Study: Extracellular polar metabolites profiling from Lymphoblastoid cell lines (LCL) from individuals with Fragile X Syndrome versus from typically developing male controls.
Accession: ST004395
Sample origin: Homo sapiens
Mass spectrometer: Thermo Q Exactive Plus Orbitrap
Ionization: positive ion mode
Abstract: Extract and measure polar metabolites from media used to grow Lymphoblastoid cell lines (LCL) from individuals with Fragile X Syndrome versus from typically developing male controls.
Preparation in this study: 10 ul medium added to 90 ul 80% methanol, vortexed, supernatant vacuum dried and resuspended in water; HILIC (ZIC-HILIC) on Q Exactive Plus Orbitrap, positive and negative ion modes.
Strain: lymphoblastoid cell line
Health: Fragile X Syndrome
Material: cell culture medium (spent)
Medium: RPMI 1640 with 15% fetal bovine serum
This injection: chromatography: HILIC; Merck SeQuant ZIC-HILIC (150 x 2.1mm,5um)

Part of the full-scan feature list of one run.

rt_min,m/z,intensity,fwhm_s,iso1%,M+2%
7.21,114.066,5.3e5,17,-,-
7.24,162.112,4.9e7,14,8,1
7.24,88.076,7.2e6,19,-,-
7.24,116.107,4.8e5,237,-,-
7.24,184.181,4.4e5,409,-,-
7.29,160.133,3.1e6,13,8,2
7.29,274.092,4.9e5,11,13,-
7.29,391.101,4.6e5,14,13,-
7.31,146.117,8.4e6,14,7,-
7.31,175.108,8.3e6,9,8,1
7.31,111.092,3.6e6,53,-,-
7.31,166.053,1.7e6,7,6,5
7.31,144.102,1.7e6,14,7,-
7.31,139.123,1.5e6,324,-,-
7.31,126.055,1.1e6,20,6,-
7.31,70.066,9.1e5,49,-,-
7.31,141.139,7.3e5,17,-,-
7.31,204.087,6.9e5,17,8,-
7.31,194.084,3.9e5,96,-,-
7.33,414.177,1.9e6,11,18,3
7.33,112.076,6.2e5,10,8,-
7.33,247.129,4.9e5,13,12,-
7.33,413.181,4.8e5,11,-,-
7.36,124.087,9.1e5,32,-,-
7.38,213.098,1.1e6,35,-,-
7.40,74.097,7.8e6,22,-,-
7.40,104.071,6.4e5,68,-,-
7.45,96.081,1.9e6,10,-,-
7.50,168.077,5.0e5,13,8,-
7.52,176.092,1.2e6,14,-,-
7.62,176.092,1.5e6,6,-,-
7.67,212.095,1.5e7,35,-,-
7.67,88.076,6.2e6,9,-,-
7.67,214.091,6.6e5,35,-,-
7.67,274.092,5.1e5,20,11,-
7.74,88.076,6.7e6,4,-,-
7.74,96.081,2.0e6,12,-,-
7.76,176.092,3.0e6,7,-,-
7.79,205.068,3.1e6,10,7,-
7.79,174.087,9.9e5,19,-,-
7.81,247.140,5.1e6,13,10,1
7.81,156.991,1.1e6,37,-,-
7.81,332.095,4.0e5,13,14,-
7.81,310.113,3.9e5,13,21,-
7.84,96.081,1.9e6,13,-,-
7.84,263.073,1.2e6,13,8,-
7.86,250.051,9.5e5,16,11,9
7.86,158.986,4.1e5,34,-,-
7.88,194.102,9.4e6,26,8,1
7.88,203.052,2.2e6,19,7,-
7.88,244.098,6.1e5,14,10,-
7.91,234.077,6.6e6,14,8,5
7.91,176.092,6.5e6,27,9,1
7.91,120.066,5.4e6,11,4,-
7.91,391.101,2.2e6,21,14,3
7.91,74.061,1.8e6,13,4,-
7.91,102.055,1.5e6,11,7,-
7.91,106.087,1.3e6,19,5,-
7.91,114.055,6.4e5,10,-,-
7.93,390.105,5.4e5,21,-,-
7.93,139.988,3.9e5,30,-,-
7.96,138.066,6.8e5,13,-,-
7.96,219.134,5.1e5,11,-,-
7.98,88.076,7.0e6,36,5,-
7.98,139.123,1.1e6,59,-,-
7.98,309.129,7.5e5,24,14,-
7.98,141.139,6.5e5,148,-,-
8.00,132.072,7.6e5,6,-,-
8.00,319.039,4.1e5,17,-,-
8.03,104.107,2.0e6,7,-,-
8.03,297.057,1.7e6,17,8,11
8.03,132.062,7.3e5,11,-,-
8.05,114.055,1.6e6,13,6,-
8.08,132.066,7.8e7,14,5,1
8.08,90.055,1.6e7,11,-,-
8.08,86.060,9.9e6,10,4,-
8.08,130.050,3.3e6,4,-,-
8.08,154.059,2.5e6,10,4,-
8.08,170.032,4.3e5,14,-,-
8.10,280.092,9.9e6,11,9,-
8.10,136.048,3.0e6,14,-,-
8.10,83.061,2.1e6,7,-,-
8.10,263.146,6.0e5,10,-,-
8.10,343.164,4.6e5,18,-,-
8.10,133.083,4.6e5,9,-,-
8.12,132.077,2.9e8,14,5,-
8.12,258.110,2.5e7,13,9,1
8.12,90.055,1.5e7,9,4,-
8.12,133.074,3.0e6,16,4,-
8.12,296.066,7.6e5,14,-,-
8.15,133.080,1.3e7,13,2,-
8.15,169.058,6.0e6,4,-,-
8.15,114.066,4.7e6,18,5,-
8.15,72.081,2.3e6,16,-,-
8.17,115.123,2.7e6,10,-,-
8.17,132.072,2.0e6,16,-,-
8.19,84.045,2.0e7,4,11,-
8.19,133.080,8.1e6,6,3,-
8.19,83.061,3.6e6,10,5,-
8.19,178.058,5.0e5,39,-,-
8.19,331.111,3.8e5,16,-,-
8.22,129.066,2.0e7,14,7,1
8.22,130.044,9.4e5,6,-,-
8.24,104.107,4.9e6,13,-,-
8.26,169.058,1.4e7,20,-,-
8.26,74.097,9.7e6,11,-,-
8.26,151.048,3.0e6,21,7,-
8.26,229.118,2.9e6,14,10,-
8.26,118.086,1.4e6,41,-,-
8.29,101.071,5.8e6,16,5,-
8.29,130.044,1.8e6,13,6,-
8.29,102.055,1.2e6,9,-,-
8.29,126.022,8.8e5,14,-,-
8.29,371.046,7.0e5,14,-,-
8.29,86.097,6.3e5,195,-,-
8.29,130.058,4.1e5,13,-,-
8.29,79.042,4.0e5,10,-,-
8.31,171.076,7.0e6,16,9,-
8.31,147.070,1.6e6,16,-,-
8.31,147.081,1.2e6,11,-,-
8.31,185.032,5.8e5,20,-,-
8.31,349.064,5.4e5,11,-,-
8.31,147.084,5.0e5,13,-,-
8.31,85.029,4.6e5,17,-,-
8.34,130.050,2.3e8,16,6,1
8.34,80.050,5.7e5,16,-,-
8.36,147.076,2.1e8,16,0,1
8.36,84.045,5.8e7,14,5,-
8.36,148.080,1.2e7,16,2,-
8.36,148.073,1.7e6,14,-,-
8.36,131.047,8.8e5,14,-,-
8.36,79.042,3.8e5,7,-,-
8.38,152.032,1.8e6,21,-,-
8.38,170.062,7.9e5,21,-,-
8.38,173.092,7.3e5,16,-,-
8.38,146.081,6.1e5,14,-,-
8.38,128.071,5.5e5,19,-,-
8.41,146.092,3.7e6,13,-,-
8.41,96.081,2.0e6,17,-,-
8.41,191.040,1.2e6,23,7,-
8.41,190.118,5.5e5,23,-,-
8.43,133.061,8.2e6,14,5,-
8.43,177.123,6.4e5,16,-,-
8.43,186.017,3.9e5,16,-,-
8.43,335.049,3.9e5,13,-,-
8.45,74.097,1.0e7,7,-,-
8.45,87.056,1.3e6,14,-,-
8.45,454.109,6.8e5,14,27,-
8.45,116.034,5.5e5,13,-,-
8.48,88.076,6.9e6,11,-,-
8.50,155.043,1.3e6,14,-,-
8.53,177.025,1.2e6,12,5,-
8.62,249.095,1.3e6,13,9,-
8.65,365.105,7.3e5,30,17,-
8.67,227.114,1.4e7,13,9,-
8.67,118.061,2.4e6,6,-,-
8.67,111.092,2.1e6,36,-,-
8.67,118.086,1.2e6,6,-,-
8.67,148.054,3.9e5,6,-,-
8.69,156.077,2.3e7,49,7,-
8.69,110.072,7.9e6,22,-,-
8.69,175.071,2.2e6,11,7,-
8.69,104.071,9.1e5,16,6,-
8.69,210.087,6.3e5,11,10,-
8.69,95.061,5.8e5,56,-,-
8.72,74.097,1.1e7,22,-,-
8.72,242.077,3.5e6,11,10,-
8.72,72.081,2.6e6,95,-,-
8.72,87.092,1.0e6,101,-,-
8.72,106.050,9.5e5,9,-,-
8.74,84.045,2.3e7,13,5,-
8.74,351.033,7.0e5,13,-,-
8.74,373.015,5.8e5,13,-,-
8.77,148.060,8.4e7,13,0,1
8.77,102.055,7.5e6,10,4,-
8.77,88.076,7.3e6,23,-,-
8.77,149.064,4.8e6,13,2,-
8.77,192.024,1.4e6,19,-,-
8.77,116.071,9.3e5,26,-,-
8.77,170.042,4.8e5,14,-,-
8.79,111.075,4.2e5,23,-,-
8.81,118.061,6.1e6,11,3,-
8.81,134.045,5.9e5,6,-,-
8.84,184.073,2.2e6,13,7,-
8.84,199.044,1.5e6,14,5,-
8.84,113.071,8.3e5,14,-,-
8.86,159.076,8.4e6,13,6,1
8.86,176.103,6.9e6,13,6,1
8.86,115.123,3.1e6,66,-,-
8.86,111.092,2.0e6,36,-,-
8.86,96.081,1.9e6,38,-,-
8.86,162.076,5.6e5,14,-,-
8.86,214.059,5.0e5,13,-,-
8.88,74.097,1.1e7,9,-,-
8.88,198.085,4.2e6,13,6,-
8.91,88.076,6.8e6,7,-,-
8.91,70.066,6.1e5,105,-,-
8.93,134.045,1.3e6,10,5,-
8.93,164.074,7.2e5,13,8,-
8.96,178.009,7.9e5,13,-,-
